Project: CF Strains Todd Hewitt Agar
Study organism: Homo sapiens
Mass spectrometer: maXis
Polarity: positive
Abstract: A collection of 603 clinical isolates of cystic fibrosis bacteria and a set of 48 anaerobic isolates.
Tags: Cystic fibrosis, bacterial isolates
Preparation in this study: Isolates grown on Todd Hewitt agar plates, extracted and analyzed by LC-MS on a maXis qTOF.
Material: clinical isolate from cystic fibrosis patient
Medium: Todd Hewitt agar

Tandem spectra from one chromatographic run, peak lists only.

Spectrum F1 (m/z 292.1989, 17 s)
91.056 ... 77,
110.025 ... 100,
112.089 ... 65,
115.040 ... 92,
116.067 ... 66,
118.086 ... 1000,
130.095 ... 50,
140.068 ... 109,
144.070 ... 85,
175.118 ... 152,
176.132 ... 84,
179.101 ... 74,
203.049 ... 341

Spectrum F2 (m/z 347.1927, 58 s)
91.056 ... 67,
112.080 ... 61,
114.058 ... 70,
120.080 ... 1000,
121.087 ... 74,
129.101 ... 106,
130.052 ... 61,
131.050 ... 136,
136.041 ... 44,
166.086 ... 267,
167.089 ... 60,
175.071 ... 47,
197.078 ... 56,
217.083 ... 80,
225.061 ... 67

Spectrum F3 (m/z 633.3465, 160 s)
130.104 ... 71,
136.062 ... 42,
139.989 ... 42,
147.079 ... 67,
171.108 ... 44,
181.132 ... 106,
183.113 ... 41,
188.074 ... 81,
195.150 ... 43,
203.101 ... 72,
209.129 ... 91,
217.086 ... 42,
227.105 ... 72,
244.129 ... 1000,
245.131 ... 75,
246.134 ... 50,
247.070 ... 41,
252.175 ... 42,
282.146 ... 46,
288.155 ... 47,
291.157 ... 46,
302.135 ... 82,
313.108 ... 66,
336.193 ... 45,
343.113 ... 45,
343.195 ... 54,
387.156 ... 42,
390.225 ... 52,
410.171 ... 49,
430.165 ... 47,
471.295 ... 119,
513.298 ... 106,
597.330 ... 73,
598.322 ... 43,
616.335 ... 90,
633.345 ... 99

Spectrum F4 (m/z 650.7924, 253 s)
116.066 ... 122,
141.104 ... 162,
212.145 ... 117,
213.128 ... 106,
229.153 ... 101,
230.113 ... 228,
230.148 ... 105,
244.129 ... 112,
249.127 ... 105,
263.136 ... 127,
267.112 ... 99,
310.212 ... 123,
318.168 ... 90,
341.179 ... 92,
344.179 ... 124,
360.192 ... 91,
425.276 ... 98,
436.712 ... 151,
440.246 ... 167,
441.264 ... 144,
463.717 ... 92,
499.261 ... 127,
533.245 ... 94,
536.362 ... 115,
567.306 ... 105,
569.780 ... 93,
573.246 ... 131,
582.259 ... 265,
582.761 ... 251,
583.264 ... 93,
590.773 ... 1000,
591.273 ... 343,
591.780 ... 196,
593.261 ... 229,
594.264 ... 115,
641.826 ... 96

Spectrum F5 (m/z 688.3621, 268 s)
117.104 ... 95,
129.103 ... 96,
173.093 ... 86,
183.146 ... 113,
195.089 ... 106,
213.085 ... 90,
217.135 ... 94,
227.092 ... 91,
228.186 ... 93,
229.153 ... 255,
230.113 ... 1000,
248.159 ... 86,
273.157 ... 160,
301.144 ... 86,
337.220 ... 250,
338.232 ... 91,
346.683 ... 94,
365.220 ... 161,
366.229 ... 104,
383.231 ... 96,
390.218 ... 88,
399.208 ... 140,
412.660 ... 91,
428.212 ... 127,
440.252 ... 140,
453.243 ... 96,
453.289 ... 99,
470.786 ... 108,
497.274 ... 120,
550.803 ... 90,
580.221 ... 129,
581.337 ... 149,
594.320 ... 109,
605.554 ... 90,
609.340 ... 147,
685.422 ... 109

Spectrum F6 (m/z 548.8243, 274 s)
116.072 ... 163,
132.099 ... 192,
136.074 ... 189,
155.081 ... 233,
169.133 ... 197,
173.128 ... 480,
197.127 ... 155,
201.122 ... 817,
202.126 ... 250,
212.108 ... 141,
217.133 ... 305,
217.169 ... 167,
229.155 ... 475,
230.114 ... 631,
230.160 ... 378,
245.126 ... 179,
263.142 ... 228,
284.158 ... 144,
286.176 ... 261,
287.185 ... 151,
296.198 ... 198,
300.191 ... 360,
342.178 ... 133,
360.192 ... 130,
361.211 ... 131,
361.221 ... 250,
361.718 ... 129,
376.223 ... 291,
383.226 ... 561,
384.231 ... 382,
400.208 ... 145,
409.207 ... 130,
473.277 ... 1000,
474.273 ... 233,
508.273 ... 156,
525.297 ... 410

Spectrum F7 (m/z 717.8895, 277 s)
101.075 ... 112,
112.082 ... 112,
197.138 ... 129,
200.142 ... 148,
200.800 ... 119,
211.147 ... 112,
216.200 ... 143,
227.103 ... 131,
229.155 ... 282,
230.115 ... 255,
234.965 ... 116,
243.075 ... 124,
245.114 ... 1000,
257.139 ... 117,
268.199 ... 121,
292.175 ... 129,
313.115 ... 112,
344.185 ... 143,
361.182 ... 156,
381.210 ... 124,
383.230 ... 122,
409.207 ... 124,
434.725 ... 122,
455.259 ... 158,
482.295 ... 121,
498.747 ... 134,
504.232 ... 112,
508.271 ... 479,
509.278 ... 187,
583.325 ... 201,
584.339 ... 240,
607.346 ... 214,
682.389 ... 160,
682.478 ... 122,
711.329 ... 141,
716.387 ... 197

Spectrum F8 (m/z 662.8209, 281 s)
118.088 ... 218,
132.102 ... 270,
169.130 ... 126,
197.096 ... 126,
227.105 ... 130,
228.109 ... 158,
230.109 ... 180,
245.111 ... 231,
246.112 ... 133,
255.114 ... 143,
344.177 ... 432,
345.177 ... 203,
395.259 ... 218,
399.249 ... 171,
406.957 ... 128,
424.777 ... 135,
425.217 ... 135,
475.274 ... 148,
485.741 ... 126,
486.284 ... 135,
488.729 ... 128,
553.269 ... 150,
553.767 ... 212,
554.267 ... 139,
568.292 ... 137,
583.336 ... 221,
584.318 ... 169,
602.796 ... 1000,
603.302 ... 766,
603.799 ... 167,
604.296 ... 246,
606.053 ... 154,
624.181 ... 159,
637.808 ... 137,
644.402 ... 130,
654.320 ... 128

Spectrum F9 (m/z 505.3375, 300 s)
56.989 ... 117,
110.071 ... 99,
131.083 ... 83,
149.012 ... 106,
154.159 ... 96,
162.095 ... 89,
167.022 ... 88,
168.097 ... 110,
169.094 ... 93,
197.141 ... 101,
215.080 ... 89,
227.058 ... 91,
238.025 ... 89,
245.159 ... 107,
261.020 ... 125,
268.994 ... 84,
277.184 ... 83,
287.097 ... 88,
307.007 ... 96,
314.947 ... 110,
314.972 ... 104,
316.926 ... 94,
320.884 ... 93,
332.178 ... 89,
344.127 ... 102,
347.010 ... 83,
358.129 ... 83,
364.003 ... 106,
374.138 ... 88,
386.153 ... 97,
393.051 ... 99,
406.188 ... 88,
448.734 ... 93,
466.221 ... 109,
477.409 ... 89,
505.336 ... 1000

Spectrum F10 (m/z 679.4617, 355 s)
130.996 ... 85,
184.983 ... 109,
233.015 ... 89,
258.055 ... 115,
260.959 ... 74,
300.911 ... 83,
333.203 ... 89,
334.209 ... 72,
349.019 ... 72,
367.119 ... 97,
418.089 ... 119,
423.872 ... 76,
434.966 ... 68,
450.850 ... 89,
453.179 ... 111,
455.191 ... 76,
485.045 ... 117,
486.973 ... 81,
492.957 ... 81,
503.081 ... 131,
506.117 ... 83,
507.988 ... 85,
510.972 ... 76,
515.015 ... 91,
520.969 ... 107,
542.726 ... 105,
543.917 ... 78,
564.919 ... 111,
577.514 ... 74,
587.018 ... 123,
589.094 ... 85,
590.938 ... 97,
608.674 ... 139,
613.460 ... 119,
677.440 ... 85,
679.460 ... 1000

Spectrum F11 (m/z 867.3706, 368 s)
174.177 ... 26,
175.028 ... 33,
208.796 ... 35,
212.049 ... 36,
223.917 ... 30,
236.900 ... 32,
274.044 ... 30,
307.041 ... 28,
313.231 ... 36,
334.096 ... 30,
370.244 ... 26,
380.803 ... 31,
385.113 ... 27,
431.200 ... 26,
437.193 ... 100,
438.201 ... 26,
453.167 ... 1000,
454.168 ... 476,
454.227 ... 22,
454.242 ... 28,
454.398 ... 24,
455.168 ... 96,
456.169 ... 35,
456.783 ... 24,
458.794 ... 22,
546.548 ... 38,
565.854 ... 28,
577.718 ... 30,
624.031 ... 24,
682.960 ... 31,
715.002 ... 22,
717.997 ... 24,
720.114 ... 28,
749.997 ... 22,
818.085 ... 25,
827.047 ... 23

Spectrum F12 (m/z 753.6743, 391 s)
71.934 ... 173,
86.097 ... 260,
133.973 ... 208,
175.096 ... 202,
183.082 ... 173,
183.115 ... 189,
199.184 ... 196,
200.100 ... 346,
201.123 ... 173,
213.067 ... 208,
229.115 ... 176,
231.079 ... 1000,
248.106 ... 282,
250.781 ... 196,
258.854 ... 250,
298.138 ... 205,
324.158 ... 163,
341.123 ... 295,
359.137 ... 272,
409.142 ... 240,
456.155 ... 173,
474.166 ... 478,
475.166 ... 250,
483.282 ... 189,
486.262 ... 186,
506.833 ... 192,
559.256 ... 391,
571.230 ... 208,
574.975 ... 176,
587.249 ... 218,
604.737 ... 199,
628.060 ... 205,
651.527 ... 176,
661.096 ... 170,
750.494 ... 192,
751.622 ... 167

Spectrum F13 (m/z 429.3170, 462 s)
132.988 ... 54,
137.058 ... 111,
138.112 ... 68,
153.092 ... 124,
253.100 ... 120,
287.083 ... 64,
301.193 ... 87,
313.298 ... 95,
327.070 ... 80,
340.225 ... 66,
370.137 ... 118,
385.180 ... 70,
386.269 ... 87,
391.255 ... 60,
401.111 ... 107,
408.651 ... 142,
427.374 ... 49,
429.315 ... 1000

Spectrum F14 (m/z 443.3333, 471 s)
102.092 ... 108,
103.124 ... 99,
139.015 ... 80,
157.087 ... 99,
162.158 ... 108,
165.087 ... 105,
178.060 ... 105,
182.128 ... 101,
227.112 ... 88,
255.150 ... 88,
265.105 ... 88,
283.264 ... 80,
301.142 ... 93,
313.143 ... 99,
316.105 ... 92,
333.984 ... 75,
340.336 ... 93,
342.333 ... 80,
385.219 ... 122,
413.253 ... 60,
440.406 ... 73,
441.357 ... 78,
443.334 ... 1000

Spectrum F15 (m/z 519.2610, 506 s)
127.038 ... 112,
137.093 ... 119,
175.041 ... 82,
177.048 ... 79,
177.104 ... 75,
184.889 ... 81,
244.167 ... 66,
268.131 ... 73,
286.804 ... 90,
287.899 ... 86,
308.112 ... 90,
311.219 ... 81,
312.047 ... 71,
315.222 ... 71,
345.216 ... 64,
353.266 ... 75,
363.168 ... 81,
364.184 ... 86,
373.235 ... 112,
385.188 ... 71,
453.996 ... 71,
491.030 ... 71,
502.443 ... 48,
512.411 ... 75,
516.356 ... 86,
516.501 ... 46,
517.301 ... 73,
517.355 ... 112,
517.568 ... 77,
519.259 ... 1000

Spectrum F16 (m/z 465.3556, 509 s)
102.093 ... 86,
184.171 ... 80,
184.886 ... 73,
184.946 ... 118,
200.952 ... 48,
208.961 ... 118,
264.045 ... 75,
267.272 ... 100,
311.294 ... 399,
312.295 ... 86,
315.205 ... 100,
328.100 ... 45,
328.324 ... 143,
352.198 ... 71,
353.228 ... 151,
368.351 ... 250,
369.349 ... 168,
403.288 ... 80,
427.671 ... 64,
456.244 ... 55,
463.239 ... 77,
465.355 ... 1000

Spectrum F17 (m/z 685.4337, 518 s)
86.095 ... 47,
95.085 ... 49,
133.093 ... 51,
179.027 ... 54,
184.970 ... 59,
191.180 ... 61,
205.116 ... 66,
247.098 ... 61,
265.257 ... 49,
287.093 ... 58,
289.131 ... 62,
308.873 ... 49,
327.145 ... 58,
335.027 ... 46,
385.722 ... 47,
394.407 ... 58,
421.260 ... 47,
475.278 ... 48,
490.827 ... 48,
496.272 ... 49,
521.422 ... 72,
529.278 ... 52,
531.040 ... 85,
553.256 ... 96,
564.634 ... 50,
569.429 ... 46,
576.462 ... 60,
608.378 ... 46,
628.389 ... 47,
649.989 ... 57,
662.430 ... 71,
674.271 ... 48,
680.225 ... 47,
682.498 ... 46,
683.433 ... 57,
685.433 ... 1000

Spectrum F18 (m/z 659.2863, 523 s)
141.067 ... 142,
164.927 ... 80,
197.144 ... 112,
205.042 ... 78,
221.098 ... 110,
267.129 ... 108,
310.157 ... 116,
360.737 ... 104,
383.139 ... 118,
389.202 ... 140,
395.217 ... 84,
439.200 ... 154,
446.715 ... 114,
463.307 ... 80,
472.021 ... 122,
474.079 ... 98,
484.034 ... 90,
495.267 ... 287,
495.313 ... 92,
496.267 ... 126,
498.752 ... 90,
519.079 ... 114,
521.450 ... 100,
528.822 ... 128,
529.352 ... 84,
551.325 ... 192,
551.417 ... 96,
582.244 ... 84,
583.011 ... 96,
583.269 ... 112,
600.195 ... 96,
607.391 ... 321,
607.434 ... 110,
607.630 ... 84,
657.409 ... 88,
659.286 ... 1000

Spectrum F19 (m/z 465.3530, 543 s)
80.947 ... 78,
95.085 ... 48,
98.982 ... 44,
107.964 ... 71,
123.118 ... 82,
147.047 ... 56,
149.093 ... 47,
165.926 ... 48,
167.144 ... 69,
173.092 ... 71,
177.114 ... 56,
198.962 ... 94,
217.110 ... 29,
220.778 ... 70,
247.170 ... 54,
250.149 ... 52,
251.155 ... 49,
264.186 ... 46,
268.977 ... 64,
297.060 ... 37,
300.176 ... 36,
300.238 ... 30,
325.088 ... 32,
333.166 ... 62,
353.230 ... 109,
354.228 ... 37,
355.259 ... 60,
360.332 ... 45,
391.203 ... 29,
428.023 ... 49,
446.819 ... 42,
463.278 ... 54,
463.341 ... 45,
465.351 ... 1000

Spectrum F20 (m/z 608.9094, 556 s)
111.116 ... 628,
112.059 ... 513,
150.050 ... 460,
157.090 ... 442,
175.131 ... 425,
200.119 ... 407,
203.128 ... 1000,
228.105 ... 469,
229.139 ... 531,
292.219 ... 442,
319.205 ... 398,
319.229 ... 566,
320.222 ... 442,
324.326 ... 522,
324.803 ... 398,
327.190 ... 416,
353.311 ... 442,
372.817 ... 504,
399.241 ... 487,
417.247 ... 903,
424.778 ... 398,
426.739 ... 389,
435.273 ... 398,
442.746 ... 460,
443.114 ... 398,
448.272 ... 434,
459.235 ... 425,
461.850 ... 540,
475.291 ... 504,
496.278 ... 407,
573.375 ... 451,
581.285 ... 416,
588.395 ... 460,
589.409 ... 434,
593.397 ... 442,
605.521 ... 496

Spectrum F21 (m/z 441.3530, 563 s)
109.099 ... 85,
121.100 ... 95,
172.116 ... 65,
178.897 ... 95,
184.881 ... 102,
185.882 ... 85,
238.046 ... 87,
238.973 ... 78,
254.732 ... 75,
278.078 ... 91,
281.113 ... 69,
283.166 ... 98,
301.822 ... 64,
336.189 ... 75,
401.295 ... 136,
402.307 ... 91,
419.940 ... 67,
439.505 ... 71,
441.357 ... 1000

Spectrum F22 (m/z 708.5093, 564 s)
81.068 ... 117,
107.966 ... 214,
117.095 ... 117,
162.049 ... 119,
162.908 ... 107,
171.095 ... 134,
185.116 ... 156,
190.900 ... 107,
234.221 ... 132,
285.237 ... 138,
292.219 ... 117,
295.289 ... 130,
307.129 ... 107,
340.320 ... 121,
406.749 ... 136,
421.200 ... 132,
435.297 ... 113,
438.463 ... 115,
439.201 ... 105,
495.269 ... 202,
496.272 ... 333,
513.271 ... 126,
537.353 ... 117,
551.328 ... 1000,
551.503 ... 105,
552.327 ... 325,
553.329 ... 115,
563.484 ... 189,
564.508 ... 126,
565.506 ... 123,
566.526 ... 136,
607.391 ... 899,
608.396 ... 346,
663.456 ... 700,
664.466 ... 263,
705.516 ... 126

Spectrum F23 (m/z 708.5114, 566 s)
62.909 ... 138,
101.055 ... 126,
117.093 ... 124,
132.983 ... 107,
184.069 ... 182,
233.225 ... 107,
251.241 ... 107,
252.241 ... 109,
260.860 ... 113,
289.142 ... 115,
310.840 ... 115,
325.110 ... 120,
371.159 ... 122,
413.076 ... 130,
414.673 ... 120,
442.197 ... 120,
495.262 ... 604,
496.275 ... 159,
499.218 ... 138,
504.272 ... 115,
530.043 ... 132,
551.330 ... 639,
552.336 ... 423,
553.346 ... 143,
562.252 ... 128,
563.505 ... 292,
564.506 ... 333,
565.514 ... 185,
607.389 ... 923,
607.509 ... 109,
608.389 ... 537,
609.396 ... 115,
663.453 ... 1000,
664.459 ... 455,
666.192 ... 122,
690.525 ... 109

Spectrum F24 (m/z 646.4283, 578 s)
161.094 ... 68,
168.038 ... 69,
187.071 ... 68,
207.133 ... 77,
221.072 ... 78,
223.093 ... 74,
226.881 ... 70,
233.114 ... 89,
234.149 ... 75,
241.073 ... 66,
244.847 ... 73,
262.144 ... 175,
265.104 ... 77,
278.170 ... 69,
280.150 ... 190,
281.155 ... 71,
282.158 ... 75,
302.160 ... 88,
382.092 ... 68,
399.156 ... 66,
422.177 ... 79,
460.269 ... 111,
474.275 ... 277,
474.342 ... 80,
478.325 ... 75,
526.382 ... 82,
534.303 ... 128,
535.302 ... 74,
585.423 ... 71,
586.405 ... 282,
590.309 ... 68,
601.963 ... 66,
607.835 ... 83,
642.938 ... 98,
644.415 ... 138,
646.428 ... 1000

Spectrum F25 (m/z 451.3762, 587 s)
119.086 ... 80,
136.110 ... 41,
137.095 ... 26,
150.093 ... 194,
150.198 ... 27,
155.108 ... 56,
162.049 ... 53,
164.110 ... 45,
164.845 ... 56,
171.009 ... 24,
184.886 ... 85,
189.021 ... 156,
210.111 ... 55,
215.184 ... 38,
244.182 ... 31,
251.178 ... 35,
254.995 ... 46,
262.168 ... 63,
301.141 ... 284,
320.158 ... 42,
368.358 ... 51,
398.428 ... 42,
403.304 ... 62,
408.691 ... 34,
409.302 ... 50,
413.205 ... 63,
413.267 ... 1000,
414.270 ... 92,
414.341 ... 46,
416.314 ... 31,
432.328 ... 32,
448.304 ... 27,
449.201 ... 35,
449.294 ... 63,
449.349 ... 28,
451.383 ... 44

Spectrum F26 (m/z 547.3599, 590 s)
90.086 ... 69,
105.065 ... 102,
121.104 ... 69,
140.079 ... 128,
154.048 ... 96,
156.127 ... 80,
157.084 ... 1000,
158.089 ... 198,
158.969 ... 65,
159.190 ... 54,
171.001 ... 82,
189.012 ... 93,
198.125 ... 82,
215.082 ... 106,
234.164 ... 89,
279.166 ... 82,
299.251 ... 67,
299.808 ... 104,
301.147 ... 276,
302.145 ... 137,
309.125 ... 102,
363.214 ... 58,
376.418 ... 74,
412.131 ... 74,
412.317 ... 56,
413.265 ... 791,
414.271 ... 405,
414.981 ... 82,
415.275 ... 80,
483.116 ... 72,
489.318 ... 74,
520.462 ... 108,
527.364 ... 58,
544.409 ... 93,
545.397 ... 200,
547.366 ... 85

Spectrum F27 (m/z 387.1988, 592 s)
51.980 ... 80,
106.080 ... 76,
121.033 ... 74,
131.012 ... 28,
149.023 ... 1000,
149.104 ... 79,
150.033 ... 45,
182.899 ... 108,
184.889 ... 58,
185.888 ... 28,
231.201 ... 64,
283.152 ... 92,
323.221 ... 55,
324.322 ... 72,
341.189 ... 112,
342.197 ... 49,
385.177 ... 35,
385.219 ... 42,
385.263 ... 34,
385.310 ... 60,
385.340 ... 51,
387.198 ... 92

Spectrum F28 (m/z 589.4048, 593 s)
54.033 ... 99,
90.976 ... 123,
128.109 ... 114,
132.102 ... 118,
132.985 ... 106,
140.956 ... 139,
157.082 ... 106,
162.050 ... 104,
177.133 ... 101,
197.113 ... 114,
198.085 ... 85,
199.131 ... 1000,
200.143 ... 139,
207.941 ... 121,
235.184 ... 93,
239.093 ... 85,
249.143 ... 82,
260.814 ... 133,
295.203 ... 110,
310.321 ... 146,
360.234 ... 116,
371.240 ... 97,
374.168 ... 110,
391.837 ... 95,
400.753 ... 95,
401.724 ... 112,
413.266 ... 285,
414.279 ... 97,
451.386 ... 93,
461.323 ... 83,
471.420 ... 110,
497.298 ... 112,
551.330 ... 186,
573.540 ... 89,
574.507 ... 99,
587.552 ... 108

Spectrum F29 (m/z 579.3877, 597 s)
80.945 ... 249,
86.097 ... 168,
109.099 ... 137,
111.043 ... 155,
143.099 ... 157,
162.905 ... 112,
206.842 ... 119,
211.101 ... 128,
213.072 ... 94,
240.876 ... 139,
242.851 ... 119,
243.841 ... 144,
246.927 ... 119,
263.197 ... 137,
285.808 ... 105,
293.174 ... 101,
319.237 ... 117,
329.126 ... 123,
369.747 ... 103,
371.159 ... 114,
381.304 ... 110,
404.778 ... 175,
405.230 ... 114,
439.346 ... 139,
449.272 ... 121,
467.268 ... 195,
467.328 ... 161,
467.440 ... 117,
468.279 ... 96,
519.382 ... 128,
533.314 ... 114,
537.514 ... 103,
569.591 ... 117,
576.882 ... 166,
577.373 ... 211,
579.388 ... 1000

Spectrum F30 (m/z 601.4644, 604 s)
175.032 ... 129,
176.069 ... 103,
177.120 ... 112,
184.889 ... 101,
198.217 ... 95,
207.896 ... 103,
208.177 ... 112,
217.122 ... 162,
226.950 ... 230,
237.112 ... 114,
241.117 ... 120,
266.977 ... 110,
269.095 ... 139,
272.970 ... 95,
285.184 ... 108,
294.211 ... 95,
312.321 ... 114,
331.863 ... 99,
349.287 ... 135,
358.185 ... 95,
372.805 ... 101,
375.216 ... 129,
391.012 ... 114,
416.441 ... 124,
421.260 ... 116,
431.338 ... 99,
433.140 ... 101,
475.465 ... 133,
541.325 ... 97,
544.233 ... 95,
560.411 ... 114,
574.590 ... 137,
580.423 ... 114,
598.390 ... 133,
599.504 ... 124,
601.466 ... 1000

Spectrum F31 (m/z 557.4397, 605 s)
80.948 ... 161,
97.098 ... 90,
111.118 ... 83,
133.096 ... 77,
135.002 ... 70,
167.070 ... 107,
184.894 ... 173,
185.896 ... 63,
197.121 ... 98,
203.106 ... 74,
218.919 ... 61,
220.982 ... 61,
221.044 ... 67,
288.243 ... 96,
292.151 ... 83,
312.310 ... 71,
313.298 ... 78,
323.039 ... 87,
326.876 ... 61,
342.768 ... 63,
344.769 ... 63,
359.130 ... 63,
389.249 ... 73,
421.759 ... 107,
444.969 ... 97,
457.281 ... 77,
458.293 ... 88,
495.335 ... 64,
515.309 ... 64,
515.431 ... 63,
524.506 ... 63,
554.656 ... 70,
554.876 ... 84,
555.461 ... 88,
555.846 ... 77,
557.441 ... 1000

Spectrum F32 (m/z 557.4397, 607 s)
133.100 ... 93,
149.136 ... 95,
162.048 ... 127,
184.886 ... 90,
185.094 ... 153,
191.106 ... 86,
205.196 ... 75,
226.947 ... 78,
231.059 ... 97,
232.106 ... 84,
248.056 ... 110,
269.976 ... 103,
277.071 ... 82,
295.914 ... 88,
314.873 ... 75,
341.198 ... 97,
357.144 ... 88,
361.273 ... 118,
365.153 ... 107,
379.963 ... 97,
384.990 ... 107,
403.225 ... 110,
423.504 ... 95,
447.236 ... 93,
448.258 ... 78,
453.493 ... 73,
457.277 ... 107,
495.361 ... 80,
513.350 ... 82,
515.313 ... 93,
539.346 ... 105,
554.099 ... 86,
555.078 ... 82,
555.363 ... 78,
555.565 ... 148,
557.440 ... 1000

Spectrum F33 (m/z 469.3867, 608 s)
44.994 ... 34,
115.984 ... 16,
153.062 ... 22,
164.039 ... 25,
172.113 ... 34,
193.861 ... 25,
195.120 ... 23,
203.176 ... 16,
247.167 ... 26,
248.087 ... 20,
252.989 ... 24,
283.260 ... 21,
289.994 ... 21,
368.358 ... 15,
378.913 ... 16,
385.984 ... 15,
407.322 ... 20,
427.307 ... 17,
428.312 ... 15,
429.321 ... 18,
436.190 ... 21,
438.297 ... 21,
441.516 ... 18,
446.475 ... 18,
463.756 ... 28,
466.355 ... 21,
467.364 ... 20,
467.398 ... 14,
469.386 ... 1000

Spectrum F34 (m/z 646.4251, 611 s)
115.075 ... 143,
122.060 ... 136,
157.126 ... 155,
158.125 ... 110,
162.905 ... 110,
190.899 ... 98,
200.949 ... 136,
206.140 ... 242,
207.136 ... 128,
208.124 ... 118,
216.159 ... 98,
229.138 ... 130,
235.174 ... 159,
242.300 ... 114,
249.137 ... 116,
260.172 ... 112,
287.136 ... 110,
304.146 ... 116,
322.719 ... 98,
369.220 ... 106,
369.862 ... 100,
409.953 ... 98,
429.044 ... 120,
444.255 ... 145,
446.323 ... 110,
477.351 ... 106,
483.014 ... 110,
560.014 ... 126,
584.513 ... 112,
593.394 ... 120,
627.462 ... 96,
643.603 ... 94,
643.941 ... 257,
644.617 ... 94,
644.759 ... 96,
646.430 ... 1000

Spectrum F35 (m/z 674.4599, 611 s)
107.049 ... 152,
109.103 ... 134,
131.942 ... 134,
166.118 ... 147,
177.053 ... 114,
207.173 ... 136,
208.948 ... 119,
224.110 ... 138,
224.167 ... 127,
230.941 ... 134,
248.124 ... 125,
249.130 ... 123,
250.141 ... 165,
255.080 ... 112,
294.133 ... 187,
294.167 ... 136,
302.796 ... 123,
335.216 ... 305,
335.245 ... 147,
352.801 ... 136,
365.144 ... 165,
371.174 ... 138,
392.288 ... 136,
393.195 ... 136,
403.155 ... 180,
421.207 ... 112,
421.263 ... 290,
495.267 ... 112,
502.330 ... 123,
543.072 ... 114,
560.287 ... 125,
617.399 ... 204,
618.560 ... 116,
638.530 ... 125,
653.872 ... 119,
674.458 ... 1000

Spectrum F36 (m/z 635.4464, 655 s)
69.943 ... 92,
87.043 ... 94,
107.966 ... 84,
131.071 ... 73,
139.176 ... 87,
176.069 ... 74,
182.080 ... 78,
184.900 ... 115,
190.021 ... 67,
209.112 ... 70,
226.958 ... 186,
238.902 ... 94,
242.287 ... 84,
243.946 ... 78,
260.923 ... 77,
300.951 ... 81,
359.283 ... 70,
377.802 ... 94,
394.402 ... 69,
410.187 ... 74,
411.190 ... 104,
433.812 ... 84,
434.948 ... 99,
447.264 ... 70,
460.955 ... 71,
464.971 ... 102,
498.279 ... 76,
521.298 ... 158,
522.313 ... 130,
523.322 ... 228,
523.389 ... 76,
537.357 ... 87,
595.080 ... 76,
633.436 ... 521,
633.551 ... 80,
635.446 ... 1000

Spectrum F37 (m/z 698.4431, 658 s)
77.030 ... 496,
117.106 ... 482,
132.983 ... 387,
142.942 ... 416,
145.099 ... 453,
157.117 ... 423,
174.935 ... 380,
195.016 ... 350,
215.146 ... 401,
226.954 ... 1000,
233.178 ... 380,
258.159 ... 562,
268.129 ... 445,
287.190 ... 693,
288.195 ... 409,
312.035 ... 350,
340.925 ... 387,
359.200 ... 409,
423.261 ... 438,
450.848 ... 372,
483.205 ... 358,
492.920 ... 358,
551.311 ... 380,
565.573 ... 664,
567.321 ... 431,
622.208 ... 380,
631.514 ... 467,
635.393 ... 372,
645.348 ... 372,
648.448 ... 365,
660.541 ... 380,
679.444 ... 723,
680.446 ... 547,
694.970 ... 591,
695.646 ... 416,
698.445 ... 438

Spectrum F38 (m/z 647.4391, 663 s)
134.998 ... 107,
155.947 ... 128,
165.053 ... 126,
176.923 ... 113,
183.210 ... 122,
206.890 ... 159,
206.935 ... 107,
227.950 ... 155,
242.271 ... 101,
245.946 ... 105,
274.876 ... 111,
294.127 ... 134,
299.923 ... 141,
304.155 ... 260,
311.002 ... 113,
341.210 ... 101,
344.869 ... 111,
350.158 ... 107,
352.898 ... 115,
364.201 ... 113,
377.237 ... 117,
396.100 ... 103,
406.224 ... 250,
416.292 ... 103,
434.282 ... 107,
446.796 ... 103,
490.348 ... 134,
491.230 ... 120,
579.026 ... 109,
587.548 ... 115,
607.401 ... 111,
643.944 ... 117,
644.550 ... 117,
645.441 ... 109,
645.625 ... 117,
647.442 ... 1000

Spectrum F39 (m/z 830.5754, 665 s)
87.042 ... 135,
115.074 ... 130,
133.100 ... 140,
159.135 ... 145,
198.915 ... 132,
274.928 ... 123,
276.945 ... 177,
294.937 ... 113,
300.804 ... 135,
300.976 ... 123,
315.134 ... 157,
333.835 ... 120,
334.163 ... 198,
350.168 ... 120,
352.168 ... 135,
367.005 ... 113,
367.298 ... 137,
389.939 ... 118,
397.965 ... 120,
422.903 ... 113,
423.987 ... 167,
447.960 ... 118,
486.293 ... 118,
586.689 ... 120,
623.794 ... 118,
635.892 ... 123,
716.436 ... 164,
756.967 ... 123,
762.392 ... 164,
762.487 ... 127,
767.141 ... 115,
768.585 ... 152,
771.519 ... 115,
828.359 ... 169,
828.560 ... 422,
830.575 ... 1000

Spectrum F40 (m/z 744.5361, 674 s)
115.075 ... 83,
120.970 ... 92,
134.058 ... 69,
164.005 ... 75,
164.918 ... 74,
205.082 ... 73,
213.077 ... 96,
226.949 ... 118,
228.951 ... 83,
229.146 ... 92,
233.114 ... 68,
251.090 ... 73,
259.163 ... 91,
261.134 ... 79,
291.138 ... 75,
303.151 ... 74,
308.145 ... 83,
383.234 ... 68,
421.202 ... 73,
423.232 ... 68,
460.259 ... 79,
546.978 ... 83,
572.380 ... 73,
574.986 ... 83,
632.417 ... 68,
640.937 ... 78,
676.944 ... 86,
677.943 ... 78,
684.510 ... 124,
688.502 ... 91,
688.663 ... 68,
701.429 ... 86,
709.005 ... 78,
740.509 ... 82,
742.520 ... 367,
744.534 ... 1000
